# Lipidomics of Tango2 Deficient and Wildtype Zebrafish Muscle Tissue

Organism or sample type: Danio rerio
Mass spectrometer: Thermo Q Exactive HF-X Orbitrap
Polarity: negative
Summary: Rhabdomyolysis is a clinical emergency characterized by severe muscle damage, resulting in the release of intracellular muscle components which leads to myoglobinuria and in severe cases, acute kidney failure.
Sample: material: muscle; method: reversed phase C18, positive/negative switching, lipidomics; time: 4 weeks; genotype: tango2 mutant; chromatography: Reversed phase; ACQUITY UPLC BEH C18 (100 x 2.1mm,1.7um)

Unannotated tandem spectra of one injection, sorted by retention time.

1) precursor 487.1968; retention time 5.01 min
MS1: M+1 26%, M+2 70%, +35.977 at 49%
data = [(60.9223, 2), (73.0397, 9), (125.8724, 53), (126.8803, 19), (155.8835, 5), (157.8626, 8), (168.8913, 7), (259.1066, 13), (414.1660, 100)]

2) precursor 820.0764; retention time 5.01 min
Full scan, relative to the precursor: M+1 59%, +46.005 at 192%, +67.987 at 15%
data = [(60.9193, 31), (87.9645, 13), (301.7023, 45), (391.2455, 14), (683.9711, 14), (820.0762, 100)]

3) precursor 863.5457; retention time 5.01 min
data = [(60.9280, 100), (60.9313, 45), (64.9652, 31), (213.0140, 75), (533.3936, 37), (711.8600, 57), (712.0209, 91)]

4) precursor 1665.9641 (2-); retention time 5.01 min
data = [(170.5457, 14), (185.4113, 15), (202.1571, 15), (205.6429, 15), (216.6972, 39), (216.7232, 100), (233.3549, 15), (252.2844, 16), (264.7533, 15), (308.1880, 15), (397.4356, 18), (686.3563, 16)]

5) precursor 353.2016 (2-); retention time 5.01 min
data = [(60.3507, 2), (60.6727, 4), (63.9257, 2), (92.1595, 3), (96.9593, 34), (102.9474, 8), (119.2719, 2), (122.9745, 2), (146.9376, 7), (174.8773, 5), (216.6873, 5), (216.7137, 16), (226.9930, 2), (236.8783, 3), (264.9902, 4), (266.9874, 3), (292.9825, 3), (302.4269, 2), (312.9880, 5), (332.9889, 8), (353.2009, 100)]

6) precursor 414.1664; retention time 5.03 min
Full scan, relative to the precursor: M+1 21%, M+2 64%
data = [(125.8725, 20), (126.8803, 51), (157.8624, 3), (160.8418, 1), (288.2929, 2), (414.1662, 100)]

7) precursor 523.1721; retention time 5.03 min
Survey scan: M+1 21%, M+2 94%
data = [(60.9216, 3), (125.8725, 39), (126.8806, 13), (155.8835, 7), (157.8623, 8), (168.8911, 4), (414.1663, 100), (487.1952, 13)]

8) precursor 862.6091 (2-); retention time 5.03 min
data = [(60.6260, 30), (60.6288, 35), (61.7820, 27), (63.6230, 29), (115.0555, 25), (155.8786, 27), (169.0569, 32), (209.8056, 31), (213.0154, 68), (217.5016, 100), (217.5271, 85), (394.7198, 30), (399.9720, 28), (479.9059, 30), (632.4824, 29)]

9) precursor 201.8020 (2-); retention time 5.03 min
data = [(141.8676, 3), (159.8933, 5), (164.8356, 100), (166.8327, 32), (201.8019, 86), (219.8451, 4)]

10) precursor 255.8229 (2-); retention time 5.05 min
data = [(219.8456, 100)]

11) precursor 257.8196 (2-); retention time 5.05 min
data = [(203.8316, 2), (219.0227, 2), (219.8455, 47), (221.8425, 100), (257.8186, 2)]

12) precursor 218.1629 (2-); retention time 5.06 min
data = [(61.9873, 2), (127.8696, 100), (128.8777, 8), (158.8467, 2), (159.8596, 26), (170.9871, 3), (172.8674, 4), (173.9965, 2), (174.9897, 7), (178.9925, 3), (181.8975, 5), (198.9820, 4), (198.9998, 4)]

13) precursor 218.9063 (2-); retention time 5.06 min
data = [(53.2345, 13), (59.0670, 10), (60.5688, 20), (61.9873, 15), (62.7565, 11), (77.3094, 9), (79.2728, 11), (100.7638, 11), (127.8694, 13), (129.8667, 33), (132.9901, 20), (135.4872, 11), (154.9921, 18), (158.8931, 17), (160.8416, 80), (161.8560, 14), (170.9882, 55), (171.0032, 10), (174.9891, 100), (175.0371, 32), (178.9929, 54), (184.8759, 16), (190.9920, 21), (198.9815, 50), (198.9996, 74), (201.8343, 41), (202.8862, 18)]

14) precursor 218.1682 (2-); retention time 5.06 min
data = [(60.5686, 2), (61.9872, 2), (127.8695, 100), (128.8776, 7), (159.8595, 27), (170.9876, 3), (172.8677, 5), (173.9964, 2), (174.9899, 6), (178.9927, 3), (181.8979, 4), (198.9819, 2), (199.0003, 4)]

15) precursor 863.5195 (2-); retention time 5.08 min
data = [(131.6314, 10), (215.9801, 100), (289.3348, 11), (435.0196, 32), (580.0494, 10)]

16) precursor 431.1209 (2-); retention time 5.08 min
data = [(56.2246, 3), (57.0084, 3), (58.1489, 3), (60.9221, 8), (64.9983, 3), (89.3487, 3), (124.1902, 3), (160.8428, 6), (171.0563, 6), (173.0582, 38), (175.0425, 4), (187.0968, 7), (199.0374, 60), (231.0097, 5), (231.0752, 100), (234.2001, 3), (287.8802, 3), (301.6569, 9), (370.9900, 6), (390.9822, 8), (411.0038, 14), (431.1235, 10)]

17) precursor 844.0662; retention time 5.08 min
data = [(60.9258, 75), (60.9289, 94), (629.3516, 50), (708.9178, 100), (709.0552, 80)]

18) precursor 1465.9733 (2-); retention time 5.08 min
data = [(102.7087, 21), (143.1542, 18), (208.0013, 20), (217.6029, 100), (301.6611, 21), (948.9022, 19), (1164.7753, 20)]

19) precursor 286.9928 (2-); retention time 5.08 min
data = [(59.0237, 4), (60.6214, 4), (66.4215, 2), (81.1796, 2), (87.0081, 3), (90.0604, 2), (140.1464, 2), (216.9880, 4), (217.5827, 4), (217.6083, 10), (226.9916, 5), (236.9950, 5), (238.9917, 5), (246.1687, 2), (246.9987, 7), (249.8736, 3), (266.9846, 32), (286.9919, 100)]

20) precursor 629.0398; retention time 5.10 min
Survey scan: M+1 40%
data = [(188.0623, 2), (236.2879, 1), (451.3226, 2), (481.0147, 2), (629.0393, 100)]

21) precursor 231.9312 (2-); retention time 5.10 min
data = [(51.2544, 7), (55.5071, 7), (60.5687, 8), (82.3536, 7), (84.9379, 26), (85.9455, 10), (99.9249, 92), (100.9324, 45), (113.9408, 16), (115.9201, 67), (116.9277, 55), (127.8697, 100), (128.8766, 18), (129.9359, 30), (134.0465, 10), (142.9429, 37), (143.9519, 43), (144.9228, 20), (157.9310, 13), (159.0426, 8), (159.8590, 35), (160.0468, 14), (168.0706, 14), (175.9413, 98), (181.8968, 43), (184.8510, 7), (186.9188, 9), (186.9346, 55), (187.9415, 71), (204.8845, 14), (219.1201, 34)]

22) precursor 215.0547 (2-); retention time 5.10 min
data = [(116.9949, 3), (122.8930, 4), (125.8725, 100), (126.8802, 7), (128.9948, 5), (153.1275, 3), (157.8624, 25), (159.0425, 4), (166.9923, 8), (170.8708, 4), (171.1017, 2), (182.8592, 11), (194.9874, 20), (195.0068, 4), (197.1181, 2), (219.1159, 8)]

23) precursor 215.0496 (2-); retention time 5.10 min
data = [(116.9953, 2), (122.8937, 2), (125.8724, 100), (126.8807, 7), (128.9956, 4), (153.1285, 3), (157.8626, 26), (159.0424, 3), (166.9927, 9), (170.8707, 4), (182.8596, 8), (194.9878, 14), (195.0064, 3), (197.1190, 3), (219.1029, 4)]

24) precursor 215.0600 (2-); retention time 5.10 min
data = [(116.9952, 2), (122.8933, 2), (125.8725, 100), (126.8805, 8), (128.9949, 4), (153.1275, 4), (157.8626, 29), (159.0416, 2), (166.9920, 11), (170.8708, 3), (182.8594, 9), (194.9871, 14), (195.0073, 3), (197.1172, 2), (219.1079, 6)]

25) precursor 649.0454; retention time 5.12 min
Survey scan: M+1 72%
data = [(56.9857, 1), (213.0141, 3), (215.1935, 17), (239.7368, 1), (245.1395, 1), (327.0069, 1), (387.0225, 2), (435.0226, 19), (580.0544, 3), (629.0391, 3), (649.0463, 100)]

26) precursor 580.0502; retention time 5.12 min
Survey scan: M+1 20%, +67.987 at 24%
data = [(60.9227, 2), (74.9091, 1), (88.1239, 1), (160.8411, 1), (181.9595, 1), (204.9043, 1), (367.0359, 10), (491.0481, 2), (559.0387, 1), (560.0413, 2), (569.0477, 1), (580.0504, 100)]

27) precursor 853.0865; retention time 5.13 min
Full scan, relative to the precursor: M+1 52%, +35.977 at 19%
data = [(60.5613, 20), (103.4512, 17), (213.0132, 19), (219.3288, 60), (295.7083, 17), (301.6606, 17), (853.0887, 100)]

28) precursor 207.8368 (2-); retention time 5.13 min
data = [(125.8725, 53), (127.8695, 100), (157.8626, 13), (159.8597, 26), (162.8386, 43), (163.8465, 42), (207.8369, 6), (215.9561, 5)]

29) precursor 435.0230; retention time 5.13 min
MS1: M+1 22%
data = [(105.9143, 1), (215.9251, 2), (215.9519, 3), (301.7032, 1), (327.0082, 3), (339.8419, 1), (347.0117, 2), (374.9933, 1), (395.0022, 2), (415.0218, 3), (435.0236, 100)]

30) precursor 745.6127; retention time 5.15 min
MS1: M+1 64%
data = [(57.6573, 11), (60.7876, 23), (62.2116, 13), (67.0787, 12), (67.6439, 12), (79.9737, 12), (83.8048, 10), (144.6207, 10), (145.4644, 12), (215.5899, 100), (215.6159, 51), (715.9153, 12)]

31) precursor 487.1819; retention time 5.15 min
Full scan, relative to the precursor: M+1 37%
data = [(54.8938, 2), (60.9207, 4), (60.9236, 3), (73.0397, 35), (125.8725, 42), (126.8803, 19), (155.8832, 8), (157.8621, 8), (159.8784, 2), (168.8916, 4), (173.0583, 4), (259.1069, 53), (407.1566, 2), (414.1660, 100), (426.9881, 3), (487.1857, 33)]

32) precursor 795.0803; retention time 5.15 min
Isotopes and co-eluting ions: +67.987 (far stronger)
data = [(57.4299, 15), (60.6954, 22), (60.6985, 19), (71.9308, 14), (79.8786, 13), (216.4026, 42), (216.4295, 100), (258.3585, 15), (795.0753, 52)]

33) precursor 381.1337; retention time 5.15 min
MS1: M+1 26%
data = [(96.9592, 14), (125.8729, 4), (126.8800, 3), (146.9889, 3), (154.0531, 10), (162.8390, 3), (166.9932, 3), (169.0554, 3), (208.0758, 13), (240.0666, 12), (300.9889, 4), (321.0021, 5), (332.9972, 3), (340.9900, 15), (360.9982, 7), (381.1358, 100)]

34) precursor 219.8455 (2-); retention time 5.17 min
data = [(129.8666, 3), (159.8928, 1), (160.8416, 7), (161.8565, 1), (184.8761, 1), (201.8346, 1), (201.8808, 1), (202.8865, 2), (219.8454, 100)]

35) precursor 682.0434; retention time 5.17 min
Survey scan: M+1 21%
data = [(65.9239, 4), (143.0109, 24), (213.0141, 39), (218.9187, 8), (218.9440, 13), (229.0092, 5), (239.0103, 4), (254.2081, 4), (385.4107, 6), (393.3326, 4), (397.4703, 4), (425.0240, 5), (453.0345, 100), (650.0537, 12), (682.0437, 49)]

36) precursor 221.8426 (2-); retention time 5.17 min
data = [(127.8698, 1), (141.8680, 1), (154.9916, 1), (162.8386, 12), (176.8367, 3), (177.0347, 1), (186.8729, 1), (200.9971, 1), (203.8318, 3), (203.8760, 1), (204.8839, 1), (218.9364, 1), (219.8458, 1), (221.8426, 100)]

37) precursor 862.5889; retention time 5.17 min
data = [(113.9689, 39), (213.0138, 100), (242.8684, 38), (405.7754, 39), (445.1243, 43), (534.7339, 42)]

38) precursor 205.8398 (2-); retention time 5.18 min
data = [(125.8725, 100), (157.8625, 26), (160.8416, 29), (161.8494, 27), (205.8398, 4)]

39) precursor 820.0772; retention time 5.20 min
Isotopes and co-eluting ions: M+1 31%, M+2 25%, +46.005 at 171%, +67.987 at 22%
data = [(100.0381, 7), (219.0060, 30), (301.6985, 10), (820.0785, 100)]

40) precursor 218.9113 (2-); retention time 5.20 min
data = [(60.3470, 7), (60.5689, 8), (60.9180, 8), (60.9211, 9), (61.9874, 11), (63.5351, 7), (120.9893, 8), (127.8694, 17), (128.8699, 11), (129.8667, 34), (132.9899, 15), (154.9922, 11), (160.8415, 100), (170.9871, 26), (172.8830, 10), (174.9898, 74), (175.0369, 19), (178.0831, 8), (178.9924, 28), (190.9921, 18), (198.9819, 36), (198.9997, 43), (201.8352, 31), (201.8795, 19), (202.8872, 16)]
